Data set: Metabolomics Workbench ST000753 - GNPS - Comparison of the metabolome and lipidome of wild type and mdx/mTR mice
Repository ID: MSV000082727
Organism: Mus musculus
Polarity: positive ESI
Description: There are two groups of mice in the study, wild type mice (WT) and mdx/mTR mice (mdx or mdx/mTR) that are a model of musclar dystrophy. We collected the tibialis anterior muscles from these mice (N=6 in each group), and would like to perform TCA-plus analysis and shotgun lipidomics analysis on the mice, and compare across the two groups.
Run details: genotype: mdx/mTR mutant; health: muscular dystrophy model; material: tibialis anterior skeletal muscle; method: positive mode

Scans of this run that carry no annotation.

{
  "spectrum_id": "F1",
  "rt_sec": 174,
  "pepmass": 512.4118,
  "peaks": {"59.0626": 1,"73.0657": 1,"74.0966": 4,"88.1145": 5,"89.0616": 3,"133.0844": 13,"177.1184": 5,"210.1479": 3,"327.2003": 40,"345.1520": 3,"463.3936": 7,"477.3699": 4,"477.3920": 7,"494.3880": 11,"495.3912": 25,"495.4254": 5,"503.8834": 6,"512.4052": 100}
}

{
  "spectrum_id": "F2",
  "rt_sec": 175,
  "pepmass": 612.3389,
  "peaks": {"57.0719": 3,"59.0608": 6,"71.0844": 3,"74.0973": 10,"89.0610": 6,"97.1026": 3,"177.1106": 5,"221.1487": 3,"241.2585": 6,"285.2792": 17,"329.3077": 8,"334.2758": 5,"457.0092": 6,"487.0564": 10,"519.4120": 5,"519.4290": 5,"595.4714": 47,"612.3402": 100}
}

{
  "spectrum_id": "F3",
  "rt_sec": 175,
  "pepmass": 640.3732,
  "peaks": {"101.1061": 2,"102.1279": 20,"204.1000": 1,"362.2964": 2,"379.2816": 1,"539.2526": 3,"540.4309": 1,"543.0491": 1,"580.0663": 1,"599.1586": 1,"605.4264": 1,"623.3573": 1,"623.4137": 1,"623.4903": 1,"640.3757": 100}
}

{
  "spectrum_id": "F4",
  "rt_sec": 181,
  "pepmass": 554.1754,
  "peaks": {"73.0482": 2,"207.0308": 7,"223.0621": 23,"267.0004": 16,"268.9771": 1,"281.0501": 15,"297.0851": 5,"315.0857": 1,"341.0229": 4,"355.0712": 55,"371.0998": 100,"420.1887": 4,"445.1159": 2,"503.0955": 2,"519.1372": 2,"537.1481": 8,"537.4564": 2,"554.1752": 27}
}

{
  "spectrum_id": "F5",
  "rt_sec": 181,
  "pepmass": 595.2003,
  "peaks": {"59.0622": 21,"102.1267": 1,"184.0745": 4,"256.9619": 5,"317.1090": 33,"317.1964": 1,"535.1144": 5,"535.3080": 5,"535.3381": 3,"595.2021": 100}
}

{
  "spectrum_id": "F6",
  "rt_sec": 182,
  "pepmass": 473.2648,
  "peaks": {"59.0626": 18,"88.1136": 5,"219.1793": 1,"301.1359": 1,"353.1523": 2,"410.9571": 2,"412.9639": 2,"413.2680": 5,"415.2789": 2,"438.4036": 3,"473.2655": 100}
}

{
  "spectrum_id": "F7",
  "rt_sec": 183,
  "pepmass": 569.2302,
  "peaks": {"59.0623": 1,"184.0778": 1,"465.2345": 1,"509.2284": 1,"511.1731": 1,"552.4521": 2,"569.2300": 100}
}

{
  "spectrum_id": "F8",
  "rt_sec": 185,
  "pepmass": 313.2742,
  "peaks": {"59.0593": 2,"59.0702": 2,"81.0735": 2,"85.0668": 3,"91.0541": 48,"121.0294": 5,"147.1212": 2,"149.0221": 69,"165.1268": 2,"205.0859": 11,"212.1157": 3,"212.1476": 2,"239.0750": 3,"253.2511": 5,"271.9265": 3,"281.2537": 8,"296.2210": 3,"313.2733": 100}
}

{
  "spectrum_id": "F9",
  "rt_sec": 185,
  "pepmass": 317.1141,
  "peaks": {"59.0645": 1,"88.1135": 1,"121.1003": 1,"256.9651": 11,"264.2366": 1,"264.2481": 1,"275.1557": 1,"299.1759": 3,"300.1520": 3,"317.1162": 100}
}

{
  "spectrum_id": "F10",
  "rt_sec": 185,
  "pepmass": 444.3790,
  "peaks": {"59.0615": 25,"88.1118": 4,"184.0786": 7,"309.2098": 4,"310.2145": 25,"311.2841": 13,"311.3126": 4,"323.2095": 7,"324.2263": 27,"349.2997": 6,"377.3094": 6,"384.2613": 13,"395.3195": 10,"409.3294": 9,"409.3555": 7,"409.3782": 7,"427.3540": 38,"444.3735": 100}
}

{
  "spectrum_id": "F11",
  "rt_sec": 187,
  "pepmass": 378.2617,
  "peaks": {"57.0725": 3,"83.0843": 5,"89.0607": 7,"100.1121": 75,"151.0956": 14,"169.0816": 5,"197.2148": 2,"211.2084": 4,"257.9615": 6,"285.2741": 9,"337.2533": 2,"343.2230": 5,"343.2433": 4,"343.2708": 2,"343.3138": 9,"361.2308": 4,"361.2818": 3,"361.3310": 100}
}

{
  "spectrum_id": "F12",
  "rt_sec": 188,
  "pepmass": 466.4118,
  "peaks": {"89.0602": 6,"133.0870": 4,"177.1122": 4,"239.1451": 5,"294.3168": 6,"299.2920": 4,"302.1593": 3,"323.2233": 4,"324.2276": 10,"384.2506": 3,"405.2409": 2,"406.2302": 23,"406.2541": 3,"431.2610": 6,"448.3162": 4,"448.4277": 3,"449.3874": 97,"466.4086": 100}
}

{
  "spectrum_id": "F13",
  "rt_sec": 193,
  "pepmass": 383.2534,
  "peaks": {"301.1370": 7,"323.2251": 100,"324.2283": 3,"341.2316": 3,"351.2863": 1,"383.2545": 97}
}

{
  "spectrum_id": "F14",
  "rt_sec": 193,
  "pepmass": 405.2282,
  "peaks": {"59.0665": 1,"323.2236": 100,"341.2371": 5,"345.2156": 3,"364.2484": 11,"405.2312": 29}
}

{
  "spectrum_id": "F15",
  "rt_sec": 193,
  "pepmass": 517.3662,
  "peaks": {"59.0631": 4,"132.0486": 4,"149.0745": 5,"181.0809": 3,"261.1284": 3,"261.1352": 4,"268.2732": 3,"310.2722": 20,"323.2257": 3,"387.3002": 81,"454.3845": 3,"457.2441": 4,"464.4310": 3,"482.3055": 3,"482.3784": 8,"499.3506": 54,"499.4098": 5,"517.3739": 100}
}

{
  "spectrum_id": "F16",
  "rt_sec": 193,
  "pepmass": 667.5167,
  "peaks": {"309.2106": 15,"323.2249": 13,"341.2357": 1,"383.2435": 4,"607.4956": 14,"665.3911": 1,"667.5182": 100}
}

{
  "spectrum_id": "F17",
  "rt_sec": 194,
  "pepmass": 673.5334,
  "peaks": {"329.2410": 100,"367.2816": 19,"389.2642": 5,"613.4957": 7,"631.5180": 3,"673.5309": 80}
}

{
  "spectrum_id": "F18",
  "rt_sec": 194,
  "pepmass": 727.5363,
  "peaks": {"309.2095": 10,"323.2263": 3,"383.2482": 4,"443.2675": 20,"607.4964": 5,"667.5189": 100,"668.5163": 1,"727.5400": 11}
}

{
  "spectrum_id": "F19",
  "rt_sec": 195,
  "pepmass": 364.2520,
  "peaks": {"149.0243": 3,"150.0241": 2,"151.0984": 1,"253.2535": 1,"254.2570": 2,"255.2614": 7,"272.2631": 1,"273.2660": 1,"281.1548": 2,"323.2258": 100,"327.2858": 3,"328.2912": 2,"328.3020": 1,"329.2332": 2,"329.2935": 37,"341.2425": 3,"347.3057": 21,"364.2491": 7}
}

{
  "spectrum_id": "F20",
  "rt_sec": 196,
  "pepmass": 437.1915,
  "peaks": {"55.0233": 1,"59.0602": 2,"139.0356": 1,"150.0325": 1,"217.0514": 1,"217.0632": 1,"261.0410": 11,"303.1248": 3,"338.2053": 7,"377.1296": 30,"392.2935": 2,"396.1495": 1,"396.2549": 5,"405.2831": 3,"405.3348": 4,"419.3344": 1,"419.3466": 2,"437.1949": 100}
}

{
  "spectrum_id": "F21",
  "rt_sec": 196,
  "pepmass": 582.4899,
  "peaks": {"89.0607": 2,"131.1115": 1,"233.1770": 1,"257.2455": 6,"285.2740": 2,"301.1431": 2,"302.1454": 1,"303.1396": 1,"315.2888": 9,"327.2152": 1,"373.3391": 2,"481.2190": 3,"524.3705": 2,"565.2291": 1,"565.2546": 1,"565.4651": 19,"580.6336": 1,"582.4932": 100}
}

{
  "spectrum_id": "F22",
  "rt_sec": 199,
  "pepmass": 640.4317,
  "peaks": {"59.0636": 4,"88.1128": 3,"89.0633": 3,"233.1208": 5,"279.1671": 19,"311.3205": 6,"361.2675": 6,"362.2963": 9,"362.3140": 18,"511.2728": 4,"555.4459": 11,"580.1690": 9,"580.2115": 11,"580.2217": 6,"623.3387": 7,"623.3493": 11,"631.9045": 9,"640.4342": 100}
}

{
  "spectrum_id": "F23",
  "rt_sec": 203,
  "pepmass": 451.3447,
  "peaks": {"59.0613": 31,"60.0654": 6,"60.0742": 1,"60.0829": 1,"88.1187": 1,"149.0244": 3,"173.0788": 2,"350.2480": 13,"391.1752": 1,"391.3553": 4,"419.3471": 2,"433.4014": 3,"433.4205": 2,"451.3478": 100}
}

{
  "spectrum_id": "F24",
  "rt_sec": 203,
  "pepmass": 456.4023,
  "peaks": {"59.0622": 1,"85.0266": 3,"184.0758": 2,"358.9695": 2,"379.2102": 1,"379.3174": 2,"389.3376": 4,"396.3059": 2,"397.3296": 4,"403.3573": 3,"407.3529": 16,"414.2686": 8,"415.2708": 29,"421.3692": 5,"439.3039": 2,"439.3497": 6,"439.4000": 5,"456.4034": 100}
}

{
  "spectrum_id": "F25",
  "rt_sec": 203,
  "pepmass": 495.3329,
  "peaks": {"59.0597": 1,"104.0700": 1,"301.1443": 2,"413.2667": 33,"435.2324": 1,"451.2901": 1,"477.2531": 1,"495.3280": 100}
}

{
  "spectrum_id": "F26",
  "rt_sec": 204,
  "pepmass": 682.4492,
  "peaks": {"59.0632": 8,"119.0867": 6,"307.1115": 2,"397.1986": 3,"411.1845": 3,"531.2737": 11,"581.2739": 7,"595.3951": 3,"620.1914": 2,"637.3331": 15,"637.3679": 3,"647.4853": 3,"665.2950": 3,"665.3387": 17,"665.4511": 9,"673.9592": 2,"673.9911": 6,"682.4407": 100}
}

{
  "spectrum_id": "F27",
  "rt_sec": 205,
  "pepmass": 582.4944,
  "peaks": {"89.0603": 2,"131.1062": 2,"197.2356": 1,"219.1590": 1,"223.0522": 4,"271.2016": 2,"279.1148": 4,"285.2795": 9,"335.1847": 2,"373.3374": 2,"397.0722": 2,"431.3775": 5,"453.1172": 4,"453.1383": 3,"509.1823": 17,"565.2445": 72,"565.4705": 17,"582.4895": 100}
}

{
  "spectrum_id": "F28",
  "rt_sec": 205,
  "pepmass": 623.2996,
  "peaks": {"59.0632": 6,"233.0809": 2,"359.1013": 1,"525.3541": 1,"540.2455": 1,"563.2177": 3,"605.2474": 2,"623.3026": 100}
}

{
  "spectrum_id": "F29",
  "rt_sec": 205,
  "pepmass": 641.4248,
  "peaks": {"131.1053": 2,"219.1743": 100,"251.1231": 2,"257.2549": 2,"301.1405": 14,"315.2874": 1,"363.0721": 2,"363.2445": 4,"363.2593": 16,"363.2895": 10,"413.2709": 3,"624.3796": 5,"624.4041": 13,"641.4285": 61}
}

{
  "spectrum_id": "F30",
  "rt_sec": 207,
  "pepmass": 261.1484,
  "peaks": {"54.9914": 13,"59.0614": 9,"98.9740": 100,"99.9781": 82,"140.0029": 39,"140.9975": 14,"158.9972": 71,"159.0272": 34,"160.0364": 23,"261.1455": 39}
}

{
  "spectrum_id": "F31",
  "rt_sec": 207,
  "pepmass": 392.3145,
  "peaks": {"57.0724": 2,"71.0865": 4,"113.1324": 3,"114.1360": 2,"121.0287": 1,"149.0226": 100,"150.0259": 52,"167.0322": 15,"168.0379": 6,"261.1473": 2,"262.1518": 2,"279.1589": 5,"280.1600": 10}
}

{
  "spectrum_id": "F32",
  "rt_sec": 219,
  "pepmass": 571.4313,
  "peaks": {"59.0641": 1,"89.0593": 2,"133.0848": 4,"155.0990": 1,"177.1118": 3,"221.1351": 1,"293.1957": 1,"293.2186": 1,"301.1365": 1,"341.3397": 2,"353.2125": 1,"413.2661": 12,"428.2604": 2,"436.7755": 2,"554.3859": 1,"562.9124": 21,"569.6004": 2,"571.4274": 100}
}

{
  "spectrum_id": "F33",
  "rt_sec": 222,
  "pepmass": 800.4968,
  "peaks": {"59.0626": 2,"149.0236": 3,"150.0264": 1,"167.0330": 1,"184.0701": 3,"280.1571": 2,"391.2834": 8,"392.2873": 14,"393.2919": 10,"409.3099": 1,"617.4162": 1,"659.4522": 2,"659.4769": 1,"741.4055": 2,"782.5084": 3,"782.5396": 3,"783.6581": 1,"800.5020": 100}
}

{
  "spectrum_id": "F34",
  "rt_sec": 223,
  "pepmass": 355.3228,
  "peaks": {"59.0614": 23,"97.0994": 22,"109.1031": 21,"149.0199": 65,"179.1831": 26,"217.1950": 22,"279.1673": 50,"281.2594": 33,"295.2020": 34,"305.2853": 43,"323.2961": 40,"324.3365": 27,"337.2442": 91,"337.2844": 9,"337.3103": 9,"338.2273": 36,"338.3478": 100}
}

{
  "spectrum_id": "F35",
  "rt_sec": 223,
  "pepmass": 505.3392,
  "peaks": {"59.0615": 21,"59.0686": 6,"71.0868": 5,"89.0585": 16,"133.0852": 13,"177.1111": 8,"221.1376": 14,"328.2876": 7,"362.2255": 26,"423.3096": 9,"423.3430": 7,"434.3650": 7,"470.3527": 37,"488.3728": 7,"496.8515": 9,"496.8732": 84,"503.3080": 10,"505.3452": 100}
}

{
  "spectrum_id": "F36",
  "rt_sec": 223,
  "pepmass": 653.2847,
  "peaks": {"219.1685": 1,"329.0951": 3,"361.1013": 1,"375.3279": 1,"385.1571": 1,"409.0659": 2,"485.0981": 1,"524.2027": 2,"524.2212": 1,"541.1526": 9,"541.1788": 2,"579.2612": 1,"580.2610": 8,"597.2195": 23,"635.3124": 1,"636.3310": 62,"651.1907": 1,"653.2808": 100}
}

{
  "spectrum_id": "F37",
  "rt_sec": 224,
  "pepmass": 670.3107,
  "peaks": {"329.0891": 1,"409.0645": 2,"541.1530": 5,"597.2166": 18,"653.2795": 100,"653.3653": 2,"670.3096": 25}
}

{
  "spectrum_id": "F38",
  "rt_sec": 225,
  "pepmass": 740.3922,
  "peaks": {"88.1126": 100,"169.0893": 12,"184.0714": 48,"219.1662": 13,"239.1810": 10,"304.0950": 33,"350.1925": 13,"413.2638": 51,"414.2662": 93,"522.2545": 33,"625.5112": 28,"699.2353": 42,"705.5889": 24,"722.4546": 24,"722.4849": 12,"722.5077": 12,"729.1240": 24}
}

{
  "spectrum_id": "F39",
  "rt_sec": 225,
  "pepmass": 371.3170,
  "peaks": {"55.0556": 3,"59.0652": 10,"71.0870": 4,"101.0609": 15,"111.0433": 16,"129.0536": 48,"147.0637": 15,"241.1800": 20,"259.1823": 9,"268.9787": 9,"285.1620": 4,"307.2628": 2,"312.3002": 3,"353.3029": 4,"353.3245": 6,"354.3352": 5,"354.3514": 23,"371.3116": 100}
}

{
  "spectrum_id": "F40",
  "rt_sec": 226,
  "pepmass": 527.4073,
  "peaks": {"59.0632": 22,"89.0611": 17,"133.0846": 9,"133.0931": 15,"177.1125": 28,"249.1080": 7,"265.1651": 8,"301.1438": 24,"392.7520": 11,"413.2772": 6,"460.3837": 9,"460.4049": 5,"467.1969": 7,"469.3823": 9,"495.4386": 9,"510.4193": 8,"518.8927": 100,"525.7316": 7}
}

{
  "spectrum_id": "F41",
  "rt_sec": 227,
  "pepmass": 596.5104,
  "peaks": {"71.0865": 1,"89.0604": 1,"97.1011": 1,"113.1317": 1,"117.0908": 1,"175.1348": 1,"197.2266": 1,"241.2517": 1,"271.2616": 3,"285.2791": 2,"329.3050": 10,"387.3489": 4,"445.3848": 1,"467.1352": 1,"523.1943": 1,"579.2594": 10,"579.4816": 18,"596.5071": 100}
}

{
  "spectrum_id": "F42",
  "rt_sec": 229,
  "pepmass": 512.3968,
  "peaks": {"88.1133": 10,"133.0842": 13,"177.0892": 36,"327.2008": 56,"333.3174": 8,"335.3313": 12,"363.3242": 10,"379.3566": 43,"407.3549": 11,"421.3685": 82,"431.3528": 15,"445.3722": 15,"449.3622": 40,"463.3744": 11,"467.3709": 55,"477.3614": 47,"477.4275": 17,"495.3737": 100}
}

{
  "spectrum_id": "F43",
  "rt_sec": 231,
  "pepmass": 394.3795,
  "peaks": {"59.0620": 79,"71.0847": 2,"113.1320": 2,"116.1410": 3,"149.0228": 17,"150.0256": 23,"151.0275": 23,"152.0293": 13,"168.0355": 3,"169.0410": 4,"170.0358": 3,"195.1193": 2,"264.1559": 3,"280.1582": 3,"281.1646": 2,"282.1682": 3,"377.3223": 5,"394.3806": 100}
}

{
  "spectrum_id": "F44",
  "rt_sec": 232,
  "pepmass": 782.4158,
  "peaks": {"184.0724": 33,"413.2636": 2,"546.2433": 1,"623.4480": 2,"641.4707": 5,"641.4991": 1,"762.1028": 2,"764.5206": 100}
}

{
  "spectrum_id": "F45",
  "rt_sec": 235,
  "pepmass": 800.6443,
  "peaks": {"149.0216": 2,"150.0249": 1,"167.0329": 1,"184.0727": 1,"279.1579": 1,"280.1581": 1,"285.2762": 1,"329.3041": 3,"391.2834": 6,"392.2870": 11,"393.2904": 7,"475.3975": 3,"641.4853": 1,"659.4783": 1,"782.5077": 1,"782.5424": 3,"783.6154": 2,"800.6396": 100}
}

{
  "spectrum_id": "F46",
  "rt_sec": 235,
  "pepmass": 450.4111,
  "peaks": {"59.0629": 100,"60.0658": 11,"60.0823": 4,"149.0210": 2,"299.2936": 9,"321.0199": 1,"357.3323": 4,"391.2811": 6,"418.3250": 1,"433.1591": 2,"433.3887": 61,"450.4150": 22}
}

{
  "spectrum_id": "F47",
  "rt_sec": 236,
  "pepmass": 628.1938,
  "peaks": {"73.0487": 2,"149.0436": 1,"207.0299": 5,"223.0634": 21,"241.0749": 4,"266.9982": 15,"281.0504": 16,"297.0817": 8,"341.0180": 15,"355.0698": 78,"371.1010": 100,"389.1147": 2,"429.0876": 15,"445.1193": 29,"593.1604": 9,"611.1688": 7,"628.1944": 80}
}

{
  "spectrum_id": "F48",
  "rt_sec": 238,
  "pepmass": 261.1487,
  "peaks": {"59.0615": 9,"59.0664": 5,"98.9755": 100,"99.9782": 16,"124.1111": 5,"138.1040": 8,"140.0012": 31,"141.0079": 36,"158.9918": 35,"159.0258": 9,"159.0369": 15,"159.0560": 9,"160.0000": 26,"160.0303": 24,"201.0701": 29,"219.0871": 7,"226.1777": 18,"244.1642": 11}
}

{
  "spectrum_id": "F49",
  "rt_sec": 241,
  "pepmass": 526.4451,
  "peaks": {"59.0651": 11,"88.1140": 100,"102.1292": 9,"327.1943": 42,"385.2675": 23,"413.2700": 38,"473.4172": 20,"491.4133": 28,"508.4202": 21,"509.2256": 21,"509.3690": 21,"509.4104": 10,"509.4391": 42}
}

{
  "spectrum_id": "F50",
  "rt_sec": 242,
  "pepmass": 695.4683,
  "peaks": {"59.0631": 1,"219.1728": 50,"242.1227": 1,"254.2574": 2,"408.2590": 2,"417.3253": 3,"460.2798": 1,"579.5218": 1,"580.5359": 100,"622.3654": 1,"622.3901": 1,"635.3824": 2,"678.3965": 4,"678.4493": 21}
}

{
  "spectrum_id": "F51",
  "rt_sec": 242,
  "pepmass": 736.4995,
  "peaks": {"59.0649": 1,"184.0730": 7,"186.0690": 1,"385.2744": 7,"391.2886": 3,"413.2515": 2,"413.2685": 8,"413.2821": 3,"458.3264": 1,"526.2785": 1,"526.2977": 3,"585.8668": 2,"595.4577": 3,"611.2421": 4,"701.6071": 2,"718.4955": 2,"718.5201": 1,"736.5046": 100}
}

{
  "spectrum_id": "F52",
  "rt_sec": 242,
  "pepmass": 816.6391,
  "peaks": {"133.0842": 1,"177.1167": 1,"184.0720": 7,"547.3354": 1,"631.5545": 2,"633.4698": 1,"639.5071": 1,"657.5124": 1,"716.4839": 4,"736.7220": 1,"757.4185": 1,"780.5571": 2,"798.5042": 2,"798.5689": 5,"799.6074": 4,"799.6423": 1,"799.6606": 3,"816.6337": 100}
}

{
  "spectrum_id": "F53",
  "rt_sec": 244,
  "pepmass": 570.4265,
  "peaks": {"88.1117": 12,"133.0609": 8,"133.0873": 5,"177.0906": 100,"371.2063": 15,"371.2321": 8,"391.2885": 4,"429.0126": 5,"485.3975": 9,"493.3967": 6,"503.4231": 9,"517.4613": 13,"552.3841": 7,"552.4419": 9,"552.4836": 10,"553.4448": 12,"553.4756": 7,"553.5035": 5}
}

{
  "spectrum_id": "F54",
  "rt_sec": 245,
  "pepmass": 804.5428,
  "peaks": {"184.0739": 1,"301.1398": 1,"302.1453": 1,"413.2644": 69,"414.2692": 69,"645.4828": 3,"663.4945": 1,"786.5071": 4,"804.5379": 100}
}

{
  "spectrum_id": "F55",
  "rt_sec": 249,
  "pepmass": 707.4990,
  "peaks": {"59.0624": 5,"88.1107": 1,"184.0735": 2,"219.1709": 7,"317.1125": 5,"317.1881": 1,"395.2946": 1,"413.2724": 2,"429.2362": 19,"578.3107": 1,"578.3339": 1,"585.3021": 1,"634.3792": 2,"647.1956": 1,"647.3838": 2,"690.4163": 1,"690.4543": 2,"707.4941": 100}
}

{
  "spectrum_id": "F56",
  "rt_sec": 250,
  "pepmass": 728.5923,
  "peaks": {"133.0853": 1,"149.0201": 1,"177.1102": 2,"219.1749": 7,"221.1394": 1,"279.1501": 1,"338.3437": 5,"385.3578": 1,"391.2763": 2,"391.2934": 1,"450.3182": 1,"450.3619": 1,"545.4374": 1,"596.3086": 2,"626.5040": 3,"670.5065": 2,"711.5554": 8,"728.5825": 100}
}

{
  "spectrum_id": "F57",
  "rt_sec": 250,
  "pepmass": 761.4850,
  "peaks": {"179.1015": 2,"184.0719": 10,"185.0711": 2,"203.1402": 1,"219.1737": 43,"391.3090": 1,"393.2958": 1,"413.2722": 1,"632.2985": 1,"688.3870": 3,"688.4119": 1,"701.1310": 1,"701.3665": 2,"701.5452": 1,"743.5078": 1,"744.4325": 3,"744.4565": 5,"761.4815": 100}
}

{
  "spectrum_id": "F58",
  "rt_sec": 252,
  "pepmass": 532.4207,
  "peaks": {"85.0991": 2,"119.0849": 2,"153.0893": 1,"185.1139": 4,"227.1216": 3,"239.2330": 1,"259.1542": 15,"313.2755": 28,"327.2992": 2,"353.2945": 2,"419.3071": 1,"433.3416": 1,"433.3651": 3,"473.2808": 3,"497.3810": 100,"515.3685": 3,"515.4052": 13,"515.4571": 1}
}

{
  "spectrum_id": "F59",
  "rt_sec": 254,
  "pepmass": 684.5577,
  "peaks": {"59.0626": 1,"89.0616": 1,"133.0854": 2,"177.1123": 2,"219.1700": 1,"293.2117": 1,"307.1119": 1,"341.3358": 2,"414.2628": 1,"623.4871": 1,"631.5331": 1,"643.2820": 8,"666.3399": 1,"667.3572": 3,"667.3902": 2,"667.4697": 1,"667.5334": 16,"684.5568": 100}
}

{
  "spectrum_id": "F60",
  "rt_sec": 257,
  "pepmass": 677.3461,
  "peaks": {"59.0618": 8,"286.1673": 1,"384.1978": 1,"398.2946": 1,"399.2151": 1,"413.2650": 1,"471.2511": 1,"579.5416": 3,"615.1887": 1,"616.1874": 2,"617.1788": 16,"617.2364": 1,"617.3239": 1,"617.3890": 1,"619.2814": 1,"677.3468": 100}
}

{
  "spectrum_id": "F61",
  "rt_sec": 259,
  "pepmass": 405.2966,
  "peaks": {"57.0706": 5,"71.0864": 11,"85.1029": 4,"113.1312": 2,"127.1464": 6,"149.0228": 29,"261.1499": 5,"275.1680": 11,"279.1527": 2,"279.1718": 2,"293.1773": 2,"300.8825": 2,"323.2266": 2,"370.2585": 2,"373.3024": 3,"387.3187": 2,"388.3293": 3,"405.3000": 100}
}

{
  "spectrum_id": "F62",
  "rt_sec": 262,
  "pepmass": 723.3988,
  "peaks": {"59.0623": 5,"149.0192": 1,"184.0742": 4,"185.0735": 3,"231.1974": 1,"360.2206": 2,"413.2628": 2,"540.4055": 1,"663.1927": 4,"663.4417": 4,"677.4238": 2,"692.1996": 1,"705.2125": 2,"706.4697": 11,"706.5085": 1,"723.3975": 100}
}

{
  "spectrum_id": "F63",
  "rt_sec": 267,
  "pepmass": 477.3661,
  "peaks": {"59.0627": 69,"86.0702": 6,"215.1440": 9,"223.0532": 9,"271.2004": 10,"279.1110": 18,"305.0344": 13,"335.1800": 32,"361.0923": 21,"361.1137": 7,"376.2830": 34,"377.2920": 6,"417.1601": 100,"436.3103": 87,"445.3925": 13,"459.3910": 5,"459.4210": 5,"460.2750": 12}
}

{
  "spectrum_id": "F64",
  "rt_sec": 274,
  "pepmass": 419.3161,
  "peaks": {"57.0719": 5,"71.0866": 11,"85.1018": 6,"127.1470": 11,"148.1196": 1,"149.0219": 56,"167.0353": 5,"217.1413": 1,"223.0566": 1,"275.1650": 13,"280.1177": 1,"293.1723": 14,"307.0404": 1,"337.1825": 2,"360.3254": 1,"362.0989": 1,"363.0933": 2,"419.3125": 100}
}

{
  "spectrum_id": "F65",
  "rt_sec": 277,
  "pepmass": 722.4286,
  "peaks": {"101.1082": 2,"102.1286": 23,"509.1861": 1,"565.2476": 1,"621.3088": 24,"720.1276": 1,"722.4285": 100}
}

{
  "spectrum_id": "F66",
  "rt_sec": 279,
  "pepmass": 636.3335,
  "peaks": {"219.1716": 100,"521.4557": 14,"619.3367": 46,"621.3198": 61}
}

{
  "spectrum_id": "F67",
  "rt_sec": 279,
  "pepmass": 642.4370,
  "peaks": {"119.0838": 1,"239.2325": 1,"280.1227": 1,"337.1844": 2,"385.2937": 3,"456.1239": 2,"457.1188": 1,"487.3487": 1,"505.3495": 5,"511.1839": 3,"512.1919": 9,"513.2012": 11,"568.2561": 7,"569.2575": 10,"624.3240": 5,"625.3196": 100,"625.4080": 9,"642.4343": 7}
}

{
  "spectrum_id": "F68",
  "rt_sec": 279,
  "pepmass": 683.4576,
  "peaks": {"223.0530": 2,"272.2115": 1,"279.1124": 2,"280.1164": 1,"335.1756": 2,"336.1771": 2,"337.1818": 1,"454.1247": 2,"455.1263": 3,"509.1812": 2,"510.1861": 8,"511.1859": 15,"566.2532": 5,"567.2521": 14,"621.3148": 4,"622.3115": 20,"623.3163": 100,"683.4508": 2}
}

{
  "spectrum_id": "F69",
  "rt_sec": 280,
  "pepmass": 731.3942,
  "peaks": {"111.0564": 1,"111.0912": 53,"184.0711": 5,"463.3322": 1,"568.4557": 1,"590.4247": 1,"621.3158": 1,"643.2820": 2,"696.5115": 1,"731.3903": 100}
}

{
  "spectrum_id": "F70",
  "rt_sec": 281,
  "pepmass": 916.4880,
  "peaks": {"335.1759": 1,"509.1813": 4,"565.2475": 8,"621.3091": 100,"638.3337": 46,"647.5012": 1,"916.4881": 14}
}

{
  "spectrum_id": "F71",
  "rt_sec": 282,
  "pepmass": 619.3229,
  "peaks": {"509.1730": 100}
}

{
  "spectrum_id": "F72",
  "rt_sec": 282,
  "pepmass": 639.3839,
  "peaks": {"223.0516": 5,"224.0550": 3,"271.2056": 5,"272.2094": 6,"279.1147": 7,"280.1181": 6,"335.1774": 8,"336.1812": 10,"453.1222": 8,"454.1260": 10,"509.1845": 16,"510.1878": 23,"565.2479": 11,"566.2501": 34,"621.3104": 8,"622.3126": 100,"623.9517": 5,"624.3233": 6}
}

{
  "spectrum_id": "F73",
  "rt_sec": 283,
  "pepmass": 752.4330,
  "peaks": {"86.0974": 1,"115.0879": 1,"132.0765": 1,"132.1152": 3,"132.1382": 45,"184.0701": 4,"185.0779": 1,"611.4690": 1,"621.3161": 1,"711.2107": 1,"750.0439": 1,"752.4357": 100}
}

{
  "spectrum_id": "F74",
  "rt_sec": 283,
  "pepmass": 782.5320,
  "peaks": {"124.9969": 3,"184.0732": 53,"282.2795": 2,"359.2461": 2,"386.2806": 2,"496.3400": 7,"621.3016": 3,"623.4945": 8,"641.4521": 4,"641.5062": 12,"720.3310": 2,"722.2528": 7,"722.2875": 13,"723.2599": 4,"764.5141": 100,"765.5082": 2,"765.5271": 3,"780.0090": 2}
}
